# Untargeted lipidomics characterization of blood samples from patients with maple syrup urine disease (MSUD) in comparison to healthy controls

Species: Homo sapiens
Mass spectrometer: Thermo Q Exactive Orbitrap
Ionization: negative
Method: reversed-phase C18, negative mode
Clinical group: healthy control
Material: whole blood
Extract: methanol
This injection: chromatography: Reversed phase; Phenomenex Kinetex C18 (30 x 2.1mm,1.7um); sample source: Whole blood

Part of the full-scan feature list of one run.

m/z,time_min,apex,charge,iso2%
299.2229,1.78,1.3e4,-,-
278.2207,1.78,1.3e4,-,-
160.9344,1.79,1.3e5,-,-
563.2182,1.79,2.9e4,-,-
429.3011,1.79,2.8e4,-,-
529.3050,1.79,2.1e4,-,-
505.2122,1.79,1.6e4,-,-
504.3098,1.79,1.5e4,-,-
207.0504,1.79,8.6e3,-,-
214.1526,1.80,1.1e4,-,-
337.1845,1.81,4.4e4,-,-
390.2949,1.81,2.2e4,-,-
993.4109,1.81,2.1e4,1,-
476.2186,1.81,1.4e4,-,-
481.2364,1.81,1.3e4,-,-
925.4616,1.81,1.1e4,-,-
367.2855,1.81,9.8e3,-,-
542.2473,1.81,8.7e3,-,-
447.1343,1.81,8.2e3,-,-
460.2450,1.82,4.6e4,1,-
335.1899,1.82,1.9e4,-,-
555.2731,1.82,1.2e4,-,-
484.3727,1.82,1.2e4,-,-
270.1694,1.82,7.2e3,-,-
421.2267,1.82,8.7e4,1,-
457.2360,1.82,6.7e4,1,-
323.1899,1.82,3.7e4,-,-
434.2395,1.82,3.1e4,-,-
507.3691,1.82,2.8e4,1,-
680.3425,1.82,1.5e4,-,-
354.1505,1.82,1.5e4,-,-
141.0178,1.82,1.3e4,-,-
136.0754,1.82,9.3e3,-,-
505.3536,1.82,9.1e3,-,-
186.1572,1.82,8.2e3,-,-
269.2123,1.83,2.0e5,1,-
546.2840,1.83,6.8e4,1,-
347.2593,1.83,5.4e4,-,-
694.3579,1.83,4.2e4,1,-
512.2995,1.83,2.0e4,-,-
608.3189,1.83,1.7e4,-,-
594.3417,1.83,1.6e4,-,-
345.2802,1.83,1.2e4,-,-
323.2593,1.84,1.0e5,1,-
600.3310,1.84,9.4e4,1,-
146.9648,1.84,3.8e4,-,-
583.1870,1.84,3.4e4,-,-
531.2731,1.84,2.3e4,-,-
540.2944,1.84,1.3e4,-,-
576.3308,1.85,1.4e5,1,-
507.2729,1.85,6.1e4,1,-
339.1396,1.85,2.0e4,-,-
604.7824,1.85,1.3e4,-,-
253.1445,1.85,1.2e4,-,-
267.1966,1.85,8.5e3,-,-
316.8901,1.85,1.5e4,-,-
469.3535,1.85,1.4e4,-,-
161.0809,1.85,8.4e3,-,-
424.2472,1.86,1.9e5,1,-
433.2361,1.86,1.1e5,-,-
449.3273,1.86,5.2e4,-,-
321.2436,1.86,4.9e4,1,-
570.2839,1.86,4.7e4,-,-
202.0286,1.86,3.5e4,-,-
608.3572,1.86,3.5e4,-,-
467.1958,1.86,1.5e4,-,-
237.9163,1.86,1.3e4,-,-
722.3874,1.86,1.2e4,-,-
283.1917,1.86,1.0e4,-,-
258.1792,1.86,9.6e3,-,-
498.2625,1.87,1.2e5,1,-
407.1874,1.87,7.9e4,1,-
147.7901,1.87,5.5e4,-,-
604.3640,1.87,5.5e4,1,-
183.0118,1.87,4.4e4,-,-
611.0372,1.87,4.2e4,-,-
456.3331,1.87,3.4e4,1,-
410.1620,1.87,3.2e4,-,-
431.3165,1.87,3.0e4,-,-
367.2157,1.87,3.0e4,-,-
441.3585,1.87,2.6e4,-,-
146.8740,1.87,1.0e4,-,-
399.2752,1.87,1.0e4,-,-
389.1801,1.87,9.5e3,-,-
250.1447,1.88,7.5e4,-,-
572.3370,1.88,6.9e4,1,-
474.2626,1.88,5.9e4,1,-
238.9126,1.88,4.3e4,-,-
621.3048,1.88,4.0e4,1,-
200.8582,1.88,2.7e4,-,-
423.1620,1.88,1.5e4,-,-
277.1445,1.88,1.1e4,-,-
596.2746,1.88,1.1e4,-,-
195.1019,1.88,8.7e3,-,-
315.1452,1.88,8.4e3,-,-
131.0812,1.88,8.3e3,-,-
213.1855,1.89,2.2e5,1,-
483.3693,1.89,4.0e4,-,-
305.2157,1.89,3.2e4,-,-
142.9237,1.89,2.5e4,-,-
171.0264,1.89,1.2e4,-,-
161.9125,1.89,1.1e4,-,-
219.0506,1.89,1.0e4,-,-
255.1238,1.89,9.9e3,-,-
143.9144,1.89,9.8e3,-,-
361.0108,1.89,8.2e3,-,-
624.3156,1.90,5.6e4,-,-
566.3098,1.90,5.0e4,-,-
236.9920,1.90,2.4e4,-,-
348.2628,1.90,1.7e4,-,-
411.2425,1.90,1.4e4,-,-
329.1608,1.90,8.2e3,-,-
462.2606,1.91,2.4e4,-,-
734.3893,1.91,2.2e4,-,-
355.2855,1.91,1.7e4,-,-
275.2018,1.93,1.1e5,1,-
713.3526,1.93,4.3e4,-,-
535.3519,1.93,3.7e4,-,-
437.3274,1.93,3.5e4,-,-
286.9440,1.93,2.9e4,-,-
288.9410,1.93,2.6e4,-,-
495.2737,1.93,1.6e4,-,-
638.3315,1.93,2.2e5,1,8
570.3415,1.93,1.4e5,1,-
598.2888,1.93,3.6e4,-,-
459.2514,1.93,3.2e4,-,-
720.4456,1.93,2.2e4,-,-
701.3534,1.93,2.1e4,-,-
1008.5236,1.93,1.7e4,-,-
255.2217,1.93,1.5e4,-,-
221.1543,1.93,1.1e4,-,-
477.3587,1.93,9.2e3,-,-
392.2575,1.94,6.8e4,1,-
403.1951,1.94,4.7e4,1,-
202.0285,1.94,2.5e4,-,-
503.7585,1.94,2.1e4,2,-
412.2859,1.95,1.3e5,-,-
572.3001,1.95,6.5e4,1,-
515.6809,1.95,6.1e4,2,-
597.7836,1.95,2.3e4,-,-
249.1495,1.95,1.9e4,-,-
414.2944,1.95,1.9e4,-,-
332.1740,1.95,1.6e4,-,-
533.2890,1.95,1.3e4,-,-
450.2628,1.96,2.1e5,1,-
403.0001,1.96,8.4e3,-,-
597.3047,1.96,2.4e5,1,-
523.2872,1.96,2.4e5,-,-
337.2057,1.96,1.7e5,1,-
422.3278,1.96,6.6e4,-,-
438.3590,1.96,5.1e4,-,-
506.3481,1.96,4.2e4,-,-
483.2732,1.96,4.1e4,-,-
281.2403,1.96,4.1e4,-,-
625.0530,1.96,3.2e4,-,-
468.2731,1.96,2.8e4,-,-
598.7923,1.96,2.4e4,-,-
941.4561,1.96,2.2e4,-,-
544.2656,1.96,2.0e4,-,-
592.3260,1.96,1.9e4,-,-
617.0624,1.96,1.9e4,-,-
307.2646,1.96,1.4e4,-,-
279.2170,1.96,1.3e4,-,-
181.0862,1.96,1.1e4,-,-
557.2884,1.96,1.1e4,-,-
182.1178,1.96,1.0e4,-,-
408.2521,1.97,4.0e4,-,-
597.2819,1.97,3.5e4,-,-
564.3521,1.97,2.4e4,-,-
904.5565,1.97,2.2e4,1,-
536.2992,1.97,1.6e4,-,-
580.7816,1.97,1.5e4,-,-
461.2912,1.97,9.4e3,-,-
128.0339,1.97,7.9e3,-,-
251.2015,1.98,1.6e5,1,-
307.1948,1.98,9.2e4,1,-
391.2857,1.98,8.4e4,-,-
480.2733,1.98,7.4e4,1,-
429.2859,1.98,7.2e4,1,-
285.2436,1.98,5.1e4,-,-
283.2281,1.98,3.7e4,-,-
1117.6156,1.98,2.1e4,-,-
596.2743,1.98,1.4e4,-,-
517.3897,1.99,7.0e4,1,-
494.2890,1.99,6.0e4,-,-
311.2593,1.99,2.0e4,-,-
405.3012,1.99,1.5e4,-,-
610.2909,1.99,1.4e4,-,-
331.2646,1.99,1.4e4,-,-
478.2948,1.99,1.2e5,1,-
466.2936,1.99,5.2e4,-,-
623.0367,1.99,2.6e4,-,-
373.0453,1.99,1.6e4,-,-
415.2634,2.01,1.0e5,-,-
325.2750,2.01,7.7e4,-,-
421.2031,2.01,6.8e4,-,-
528.3092,2.01,6.7e4,-,-
535.4003,2.01,4.2e4,-,-
424.1776,2.01,2.4e4,-,-
594.3416,2.01,2.1e4,-,-
162.0479,2.01,1.4e4,-,-
627.8022,2.01,1.2e4,-,-
660.3502,2.02,2.1e5,1,-
381.2317,2.02,1.4e5,1,-
858.5333,2.02,8.7e4,-,-
358.2423,2.02,7.4e4,1,-
580.3266,2.02,6.4e4,-,-
136.0575,2.02,5.8e4,-,-
720.3578,2.02,4.9e4,-,-
613.0333,2.02,4.6e4,-,-
650.4048,2.02,3.9e4,-,-
608.3568,2.02,3.7e4,-,-
588.3306,2.02,3.5e4,-,-
202.0287,2.02,3.4e4,-,-
323.2593,2.02,3.4e4,-,-
676.3244,2.02,3.2e4,-,-
646.3356,2.02,3.1e4,-,-
369.3012,2.02,3.1e4,-,-
466.3618,2.02,2.9e4,-,-
167.0367,2.02,2.6e4,-,-
606.2838,2.02,2.4e4,-,-
464.3462,2.02,1.9e4,-,-
197.1539,2.02,1.9e4,-,-
311.2957,2.02,1.7e4,-,-
533.3849,2.02,1.5e4,-,-
662.3297,2.02,1.4e4,-,-
393.3014,2.02,1.4e4,-,-
301.1658,2.02,1.3e4,-,-
161.0809,2.02,1.3e4,-,-
285.1345,2.02,1.2e4,-,-
165.0398,2.03,2.7e5,-,-
438.2626,2.03,1.6e5,1,-
149.0084,2.03,1.3e5,-,-
509.2884,2.03,1.2e5,-,-
425.2580,2.03,8.0e4,-,-
510.2829,2.03,7.9e4,1,-
589.2848,2.03,7.1e4,2,-
666.3633,2.03,5.3e4,-,-
1019.6106,2.03,5.2e4,-,-
585.3054,2.03,4.8e4,-,-
925.4619,2.03,4.8e4,-,-
593.2874,2.03,3.9e4,2,-
451.3433,2.03,2.9e4,-,-
166.0394,2.03,2.6e4,-,-
572.3370,2.03,2.3e4,-,-
329.2489,2.03,2.1e4,-,-
580.2791,2.03,1.8e4,-,-
467.3377,2.03,1.4e4,-,-
201.0208,2.03,1.3e4,-,-
435.2517,2.04,1.7e5,1,-
618.7976,2.04,8.7e4,2,-
313.2387,2.04,6.2e4,-,-
469.2840,2.04,6.1e4,-,-
548.2993,2.04,4.8e4,-,-
1163.5807,2.04,4.7e4,1,-
1135.6245,2.04,4.7e4,1,-
506.2884,2.04,3.7e4,-,-
520.3041,2.04,3.7e4,-,-
507.2727,2.04,2.6e4,-,-
513.3101,2.04,2.6e4,-,-
603.3003,2.04,2.3e4,-,-
372.2577,2.04,1.9e4,-,-
261.0980,2.04,1.2e4,-,-
245.1393,2.04,1.1e4,-,-
158.9380,2.05,1.0e5,-,-
590.2923,2.05,4.7e4,2,-
1109.6098,2.05,4.4e4,1,77
367.2316,2.05,2.3e4,-,-
243.1600,2.05,1.8e4,-,-
995.6108,2.05,1.7e4,-,-
174.9331,2.05,1.5e4,-,-
220.9956,2.05,1.4e4,-,-
808.4258,2.05,1.2e4,-,-
558.2816,2.06,5.1e4,-,-
485.3853,2.06,4.2e4,-,-
339.2904,2.06,4.1e4,-,-
953.4934,2.06,4.0e4,-,-
654.0428,2.06,3.7e4,-,-
657.0180,2.06,3.3e4,-,-
523.0211,2.06,2.8e4,-,-
1133.6087,2.06,2.4e4,1,-
240.2048,2.06,1.7e4,-,-
411.3117,2.06,1.5e4,-,-
413.3274,2.06,1.3e4,-,-
664.4199,2.07,1.8e5,1,-
628.3622,2.07,9.7e4,1,-
566.3467,2.07,7.5e4,-,-
508.3640,2.07,5.6e4,-,-
441.2791,2.07,5.5e4,-,-
680.3792,2.07,4.7e4,-,-
528.2729,2.07,3.7e4,-,-
573.1415,2.07,3.6e4,-,-
384.2580,2.07,3.4e4,-,-
255.2217,2.07,2.9e4,-,-
255.2189,2.07,2.8e4,-,-
255.2463,2.07,2.0e4,-,-
202.9868,2.07,1.5e4,-,-
305.2486,2.08,1.2e5,1,-
398.3275,2.08,1.1e5,1,-
414.3590,2.08,9.8e4,1,-
354.3376,2.08,3.5e4,-,-
540.3520,2.08,3.3e4,-,-
583.2994,2.08,2.9e4,-,-
158.1175,2.08,2.5e4,-,-
561.2905,2.08,2.4e4,-,-
363.2213,2.08,2.3e4,-,-
431.3015,2.08,2.0e4,-,-
536.4035,2.08,1.8e4,-,-
160.9728,2.08,1.6e4,-,-
482.2549,2.08,1.1e4,-,-
415.3219,2.09,1.4e5,1,-
309.2049,2.09,1.1e5,-,-
239.2014,2.09,1.1e5,-,-
465.3586,2.09,7.7e4,-,-
351.2211,2.09,6.2e4,-,-
722.5346,2.09,3.4e4,-,-
594.7965,2.09,3.2e4,-,-
453.3589,2.09,3.0e4,-,-
1107.5922,2.09,1.9e4,-,-
337.2367,2.09,1.6e4,-,-
391.3061,2.09,1.4e4,-,-
329.1606,2.09,1.1e4,-,-
393.2413,2.10,1.1e5,-,-
395.2572,2.10,1.0e5,-,-
489.3586,2.10,6.1e4,1,-
595.3033,2.10,5.4e4,2,-
221.0663,2.10,3.9e4,-,-
443.3168,2.10,3.7e4,-,-
392.2890,2.10,2.8e4,-,-
535.3050,2.10,2.2e4,-,-
447.3118,2.10,1.7e4,-,-
450.2628,2.11,2.5e5,1,-
359.2205,2.11,6.8e4,-,-
464.2781,2.11,5.3e4,-,-
568.9809,2.11,3.9e4,-,-
682.3580,2.11,3.1e4,-,-
213.4992,2.11,2.1e4,-,-
461.3274,2.11,1.9e4,-,-
321.2105,2.12,1.5e5,1,-
511.4001,2.12,8.3e4,1,-
1091.5611,2.12,4.3e4,1,-
457.3651,2.12,3.9e4,-,-
431.2268,2.12,3.8e4,-,-
431.3165,2.12,3.1e4,-,-
690.4357,2.12,2.1e4,-,-
1119.6334,2.12,6.8e4,1,30
530.3245,2.12,4.4e4,-,-
434.2675,2.12,3.8e4,-,-
622.3724,2.12,3.7e4,-,-
609.7491,2.12,2.5e4,-,-
129.0179,2.12,1.8e4,-,-
131.0701,2.12,1.7e4,-,-
319.2278,2.13,2.2e5,1,-
556.3266,2.13,1.7e5,-,-
353.2158,2.13,1.2e5,1,-
584.3566,2.13,1.0e5,-,-
652.3233,2.13,9.9e4,-,-
409.2359,2.13,6.7e4,-,-
585.3635,2.13,6.7e4,1,-
145.0494,2.13,5.5e4,-,-
730.3083,2.13,5.0e4,-,-
612.2609,2.13,4.7e4,-,-
395.2461,2.13,4.0e4,-,-
790.4155,2.13,3.3e4,-,-
381.2468,2.13,3.3e4,-,-
638.3292,2.13,3.1e4,-,-
173.0809,2.13,2.9e4,-,-
1117.5755,2.13,2.4e4,-,-
652.3472,2.13,2.1e4,-,-
979.6963,2.15,1.8e5,-,-
530.3020,2.15,1.6e5,-,-
1075.6926,2.15,1.1e5,-,-
440.3742,2.15,1.1e5,-,-
696.3560,2.15,1.0e5,-,-
138.5873,2.15,9.4e4,-,-
573.2892,2.15,8.4e4,2,-
265.2173,2.15,6.1e4,-,-
422.2677,2.15,5.6e4,-,-
219.0869,2.15,3.9e4,-,-
1118.5764,2.15,2.7e4,-,-
666.3627,2.15,2.6e4,-,-
171.0653,2.15,2.5e4,-,-
273.1344,2.15,2.5e4,-,-
718.3517,2.15,2.3e4,-,-
416.3100,2.15,2.2e4,-,-
187.1331,2.15,2.2e4,-,-
315.1814,2.15,2.1e4,-,-
215.1283,2.15,2.1e4,-,-
241.1443,2.15,1.9e4,-,-
275.1139,2.15,1.8e4,-,-
343.2126,2.15,1.6e4,-,-
729.3836,2.16,2.6e5,-,-
538.3150,2.16,2.5e5,1,-
947.6108,2.16,2.4e5,1,-
437.2674,2.16,2.3e5,-,-
424.3432,2.16,1.7e5,-,-
684.4095,2.16,1.4e5,-,-
1051.5662,2.16,9.0e4,1,-
517.3896,2.16,7.4e4,1,-
301.1659,2.16,6.2e4,-,-
